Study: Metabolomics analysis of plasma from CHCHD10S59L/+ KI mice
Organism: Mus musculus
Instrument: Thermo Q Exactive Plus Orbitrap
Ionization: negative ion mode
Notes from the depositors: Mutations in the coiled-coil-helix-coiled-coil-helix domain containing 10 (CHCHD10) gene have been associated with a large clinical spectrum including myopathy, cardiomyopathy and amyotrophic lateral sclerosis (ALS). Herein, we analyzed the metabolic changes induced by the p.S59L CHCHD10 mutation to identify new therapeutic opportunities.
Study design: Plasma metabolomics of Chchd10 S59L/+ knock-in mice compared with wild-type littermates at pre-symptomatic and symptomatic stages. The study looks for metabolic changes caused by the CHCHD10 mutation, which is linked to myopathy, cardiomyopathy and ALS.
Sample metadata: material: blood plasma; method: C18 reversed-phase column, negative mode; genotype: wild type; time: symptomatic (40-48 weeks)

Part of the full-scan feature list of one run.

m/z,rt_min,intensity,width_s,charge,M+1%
114.989,14.48,1.8e5,17,-,-
694.431,14.48,1.7e5,5,-,-
89.023,14.49,8.3e5,46,-,-
375.255,14.50,3.0e5,3,-,-
732.447,14.50,2.3e5,5,1,50
134.894,14.51,1.9e5,7,-,-
398.234,14.51,1.6e5,2,-,-
834.296,14.51,1.6e5,7,-,-
479.375,14.51,1.6e5,2,-,-
840.313,14.52,3.2e5,8,1,36
100.932,14.52,6.2e5,3,-,-
242.176,14.52,5.2e5,3,1,17
698.321,14.52,3.4e5,8,-,-
114.933,14.53,7.2e5,7,-,-
678.436,14.53,4.7e5,5,1,36
766.309,14.53,3.0e5,6,-,-
337.239,14.53,2.0e5,3,-,-
351.255,14.54,5.0e5,2,1,30
704.452,14.54,3.0e5,5,1,45
498.931,14.55,5.3e5,10,-,-
662.366,14.55,3.0e5,7,-,-
394.333,14.55,1.6e5,4,-,-
305.249,14.56,5.5e5,3,1,20
339.164,14.56,1.6e5,12,-,-
445.276,14.56,3.2e5,2,1,26
114.989,14.56,2.3e5,15,-,-
396.892,14.57,2.7e5,8,-,-
173.925,14.57,4.0e5,5,-,-
710.462,14.57,2.8e5,5,1,39
145.923,14.57,2.4e5,8,-,-
499.365,14.57,2.0e5,3,1,33
453.271,14.58,2.4e5,2,1,33
159.946,14.58,1.8e5,6,-,-
724.442,14.59,3.8e5,7,-,-
740.474,14.59,2.6e5,5,-,-
429.180,14.61,5.2e5,3,-,-
615.170,14.61,4.7e5,4,1,25
327.255,14.61,4.0e5,2,-,-
395.229,14.61,1.6e5,2,1,39
485.212,14.61,9.7e5,3,1,24
479.195,14.61,7.9e5,3,1,23
547.182,14.61,6.1e5,3,1,25
621.187,14.61,4.0e5,3,1,25
410.177,14.61,2.9e5,6,1,29
653.475,14.61,2.6e5,2,1,40
426.172,14.61,2.5e5,3,1,27
683.157,14.61,2.4e5,5,1,34
715.445,14.61,2.0e5,2,1,37
463.217,14.61,1.9e5,4,1,35
379.180,14.61,1.8e5,2,-,-
751.145,14.61,1.7e5,3,-,-
553.199,14.62,6.4e5,3,1,24
468.183,14.62,4.0e5,5,1,31
689.174,14.62,2.6e5,3,-,-
647.458,14.62,2.2e5,2,1,48
431.175,14.62,2.0e5,3,1,23
721.463,14.62,1.7e5,2,-,-
585.487,14.62,1.9e5,2,-,-
355.265,14.63,2.1e5,3,1,31
295.175,14.63,4.4e5,21,-,-
362.171,14.63,1.9e5,16,-,-
718.432,14.65,2.6e5,11,-,-
760.440,14.65,2.4e5,7,1,47
403.307,14.66,1.8e5,2,-,-
513.428,14.66,1.6e5,3,-,-
848.531,14.66,1.9e5,5,-,-
100.932,14.67,2.7e5,6,-,-
114.933,14.70,6.7e5,17,-,-
331.265,14.70,3.0e5,2,1,23
101.923,14.71,1.6e5,11,-,-
361.167,14.72,9.1e5,23,-,-
429.155,14.72,2.8e5,18,-,-
341.180,14.73,1.9e5,18,-,-
134.894,14.73,1.9e5,25,-,-
754.489,14.74,7.4e5,6,1,42
145.923,14.74,2.8e5,27,-,-
722.463,14.77,2.7e5,6,1,52
100.932,14.78,2.3e5,4,-,-
832.537,14.78,2.8e5,13,-,-
596.335,14.78,2.1e5,2,-,-
582.379,14.79,1.0e6,12,1,35
732.447,14.79,2.1e5,6,-,-
114.989,14.80,2.1e5,6,-,-
327.255,14.81,5.5e5,3,1,17
313.239,14.81,9.8e5,3,1,22
650.366,14.82,1.9e5,11,-,-
381.226,14.82,1.6e5,2,-,-
173.925,14.82,5.0e5,25,-,-
804.577,14.82,2.3e5,27,-,-
834.552,14.84,6.4e5,5,1,45
100.925,14.84,4.7e5,24,-,-
866.578,14.84,2.1e5,10,1,46
467.287,14.86,2.1e5,3,-,-
100.925,14.87,4.3e5,4,-,-
146.960,14.88,4.8e5,54,-,-
307.265,14.88,2.1e5,5,-,-
433.334,14.89,2.6e5,3,1,36
114.989,14.91,2.1e5,3,-,-
159.946,14.91,1.6e5,25,-,-
114.933,14.92,6.1e5,3,-,-
597.306,14.93,4.0e5,23,1,39
850.546,14.93,2.4e5,10,-,-
802.562,14.95,3.1e5,25,1,53
833.612,14.95,2.0e5,25,1,39
554.383,14.95,1.5e5,10,-,-
353.270,14.95,2.6e5,3,1,27
339.254,14.96,3.2e5,2,1,22
100.925,14.96,4.6e5,6,-,-
355.322,14.98,5.3e5,3,1,30
832.608,14.98,3.7e5,26,-,-
830.521,14.98,3.4e5,9,-,-
830.593,14.98,3.1e5,26,-,-
858.553,14.98,1.9e5,7,-,-
437.307,14.98,9.2e5,2,1,33
736.139,14.99,2.4e5,29,-,-
831.524,14.99,1.8e5,9,-,-
114.989,15.00,2.0e5,7,-,-
100.932,15.02,2.5e5,5,-,-
835.556,15.02,7.5e5,6,1,30
100.925,15.02,4.6e5,32,-,-
831.597,15.03,1.9e5,17,-,-
465.305,15.05,1.9e5,14,-,-
856.536,15.06,2.4e5,10,-,-
100.932,15.06,1.9e5,5,-,-
712.840,15.06,1.8e5,14,-,-
328.904,15.06,2.4e5,48,-,-
718.857,15.06,3.1e5,14,-,-
724.874,15.06,2.3e5,14,-,-
146.960,15.07,4.6e5,21,-,-
644.852,15.07,2.5e5,15,-,-
583.110,15.07,2.0e5,11,-,-
721.290,15.07,2.0e5,15,-,-
786.845,15.07,1.9e5,11,-,-
603.374,15.07,1.6e5,3,1,39
102.956,15.09,4.5e5,59,-,-
419.240,15.09,8.2e5,3,1,23
448.138,15.10,6.5e5,14,-,-
413.223,15.10,5.8e5,4,1,27
555.215,15.10,4.8e5,3,1,31
515.122,15.10,4.6e5,12,-,-
412.193,15.10,3.0e5,6,1,33
685.173,15.10,2.8e5,5,1,34
753.161,15.10,2.7e5,5,1,23
691.190,15.10,2.6e5,4,1,33
666.454,15.10,1.6e5,3,1,43
481.210,15.10,4.8e5,4,1,25
549.198,15.10,4.5e5,3,1,24
617.185,15.10,4.4e5,4,-,-
487.227,15.10,5.4e5,3,1,27
329.270,15.10,2.0e5,2,-,-
359.190,15.11,1.6e5,15,1,23
431.195,15.11,4.0e5,4,-,-
428.188,15.11,2.9e5,4,-,-
470.198,15.12,4.3e5,5,1,35
623.202,15.12,3.2e5,4,1,26
114.989,15.12,2.2e5,10,-,-
342.873,15.13,1.8e5,29,-,-
375.294,15.16,4.7e5,5,-,-
752.473,15.18,1.7e5,7,1,54
832.607,15.19,3.0e5,4,-,-
393.173,15.19,2.8e5,32,-,-
582.379,15.19,1.7e5,6,-,-
596.394,15.19,6.8e5,12,1,36
636.350,15.19,2.7e5,6,-,-
117.018,15.19,2.0e5,2,-,-
114.989,15.22,1.8e5,3,-,-
309.280,15.23,5.8e5,2,1,19
409.206,15.23,4.5e5,1,1,24
115.906,15.23,2.4e5,2,-,-
114.933,15.23,6.2e5,52,-,-
134.894,15.23,2.9e5,2,-,-
89.023,15.26,6.9e5,14,-,-
861.572,15.27,2.8e5,6,-,-
580.340,15.27,3.7e5,2,1,37
724.456,15.28,4.2e5,3,1,48
860.567,15.28,5.7e5,7,-,-
115.932,15.29,2.2e5,3,-,-
114.989,15.29,2.1e5,9,-,-
121.028,15.29,1.6e5,64,-,-
804.577,15.31,2.4e5,17,-,-
409.312,15.31,1.7e5,2,1,41
237.117,15.32,3.7e5,18,1,15
862.583,15.32,2.8e5,5,1,50
131.034,15.32,5.3e5,3,1,8
559.365,15.33,1.6e5,2,1,51
146.922,15.33,1.5e5,1,-,-
479.302,15.34,1.8e5,10,-,-
327.181,15.34,1.7e5,24,-,-
100.932,15.35,2.4e5,44,-,-
146.960,15.40,4.8e5,9,-,-
84.989,15.40,3.9e5,114,-,-
858.552,15.40,9.5e5,10,1,47
355.286,15.41,2.4e5,2,1,28
89.023,15.41,6.4e5,6,-,-
114.989,15.41,1.9e5,6,-,-
832.606,15.42,3.4e5,16,-,-
131.943,15.43,1.0e6,5,-,-
341.270,15.45,4.3e5,3,1,17
802.562,15.45,3.4e5,16,1,55
830.593,15.45,2.9e5,17,-,-
665.070,15.45,2.4e5,34,-,-
404.199,15.45,2.0e5,2,-,-
833.610,15.45,1.8e5,17,-,-
664.066,15.48,5.3e5,53,-,-
831.597,15.48,1.6e5,24,-,-
383.354,15.49,2.4e5,4,1,30
114.989,15.49,2.0e5,1,-,-
130.983,15.50,1.6e5,6,-,-
114.989,15.51,2.0e5,2,-,-
404.199,15.55,1.7e5,2,-,-
114.989,15.55,1.9e5,2,-,-
564.346,15.59,7.9e5,2,1,38
114.989,15.60,1.9e5,3,-,-
866.556,15.60,1.5e5,7,1,51
417.341,15.62,4.1e5,33,1,38
844.573,15.63,4.6e5,6,1,58
100.925,15.63,4.3e5,8,1,10
397.333,15.63,2.2e5,2,1,26
443.230,15.63,1.5e5,15,-,-
89.023,15.64,6.4e5,10,-,-
114.989,15.64,1.8e5,2,-,-
97.930,15.64,2.1e5,20,-,-
114.989,15.68,1.8e5,2,-,-
89.023,15.68,6.0e5,19,-,-
667.481,15.68,1.7e5,5,1,42
603.374,15.71,3.0e5,22,-,-
114.989,15.71,1.8e5,2,-,-
115.932,15.72,2.1e5,2,-,-
112.972,15.72,1.8e5,1,-,-
689.501,15.74,1.7e5,3,1,50
861.571,15.75,1.1e6,9,-,-
362.238,15.75,1.6e5,20,1,26
114.989,15.76,1.9e5,2,-,-
498.290,15.77,1.9e5,14,1,41
159.946,15.77,1.8e5,40,-,-
817.545,15.78,1.0e6,13,-,-
146.923,15.79,1.7e5,28,-,-
114.989,15.79,2.1e5,4,-,-
115.907,15.80,2.4e5,6,-,-
112.972,15.80,1.7e5,5,-,-
115.932,15.80,2.5e5,5,-,-
621.438,15.81,4.7e5,2,1,38
114.989,15.85,2.1e5,2,-,-
97.930,15.87,2.0e5,14,-,-
100.925,15.88,5.3e5,24,-,-
842.557,15.88,5.2e5,12,-,-
114.989,15.88,1.8e5,2,-,-
84.989,15.88,4.7e5,62,-,-
843.560,15.90,2.6e5,11,-,-
100.932,15.92,2.2e5,4,-,-
114.989,15.93,1.8e5,3,-,-
101.923,15.93,1.5e5,13,-,-
405.194,15.94,2.5e5,21,1,28
269.213,15.94,2.4e5,19,-,-
846.588,15.94,1.1e6,7,-,-
131.943,15.94,1.1e6,10,-,-
848.595,15.94,1.6e5,6,-,-
114.989,15.95,1.7e5,1,-,-
114.989,15.97,1.7e5,1,-,-
847.591,15.97,4.7e5,7,-,-
115.906,16.00,2.1e5,5,-,-
114.933,16.01,4.0e5,3,-,-
187.097,16.01,2.8e5,2,-,-
114.989,16.01,1.8e5,3,-,-
537.387,16.01,1.6e5,27,-,-
146.923,16.04,1.6e5,8,-,-
114.989,16.05,1.9e5,2,-,-
744.565,16.06,4.4e5,2,1,42
819.560,16.09,3.9e5,12,-,-
100.932,16.10,6.2e5,1,-,-
146.923,16.10,1.8e5,8,-,-
746.555,16.12,3.2e5,8,-,-
90.932,16.13,4.6e5,67,-,-
115.932,16.13,2.3e5,3,-,-
92.928,16.14,2.0e5,59,-,-
114.989,16.14,1.9e5,9,-,-
745.551,16.15,6.2e5,9,-,-
114.987,16.19,1.6e5,1,-,-
537.390,16.19,1.7e5,5,-,-
159.946,16.20,2.3e5,36,-,-
217.952,16.23,6.9e5,59,-,-
844.572,16.23,9.0e5,13,-,-
733.551,16.24,1.8e5,7,1,40
845.576,16.26,4.5e5,13,-,-
146.923,16.29,1.9e5,14,-,-
114.989,16.31,1.8e5,15,-,-
173.925,16.32,5.7e5,71,-,-
511.329,16.34,1.9e5,11,-,-
115.932,16.35,2.8e5,3,-,-
100.932,16.35,5.7e5,1,-,-
115.906,16.37,2.6e5,2,-,-
465.305,16.37,3.2e5,53,-,-
601.412,16.38,1.8e5,3,1,35
747.567,16.41,3.8e5,2,1,50
173.962,16.42,2.6e5,57,-,-
376.928,16.43,4.7e5,2,1,23
232.931,16.43,2.1e5,51,-,-
668.458,16.45,3.9e5,2,1,44
114.933,16.47,5.5e5,2,-,-
483.279,16.47,1.9e5,2,-,-
397.227,16.47,1.6e5,1,-,-
100.925,16.47,9.8e5,3,-,-
337.206,16.47,9.2e5,2,1,21
221.947,16.47,8.2e5,2,-,-
535.386,16.47,7.3e5,2,1,38
224.129,16.47,6.8e5,3,1,16
110.975,16.47,4.3e5,2,-,-
265.148,16.47,3.6e5,2,-,-
738.534,16.47,3.0e5,1,-,-
293.180,16.47,2.8e5,2,-,-
309.175,16.47,2.7e5,2,-,-
101.923,16.47,2.5e5,3,-,-
697.470,16.47,2.4e5,2,1,55
281.143,16.47,2.3e5,2,-,-
500.297,16.47,2.3e5,2,-,-
353.201,16.47,2.1e5,1,-,-
469.285,16.47,2.1e5,1,-,-
528.277,16.47,1.9e5,2,1,38
449.220,16.47,1.6e5,2,-,-
256.156,16.47,9.2e5,3,1,13
100.932,16.47,6.3e5,3,-,-
133.923,16.47,4.8e5,3,-,-
97.930,16.47,3.9e5,3,-,-
114.989,16.47,2.6e5,2,-,-
307.195,16.47,2.3e5,2,-,-
465.305,16.47,2.2e5,2,-,-
157.011,16.47,2.1e5,2,-,-
383.190,16.47,2.0e5,3,1,37
355.159,16.47,2.0e5,3,1,31
484.285,16.47,1.6e5,1,-,-
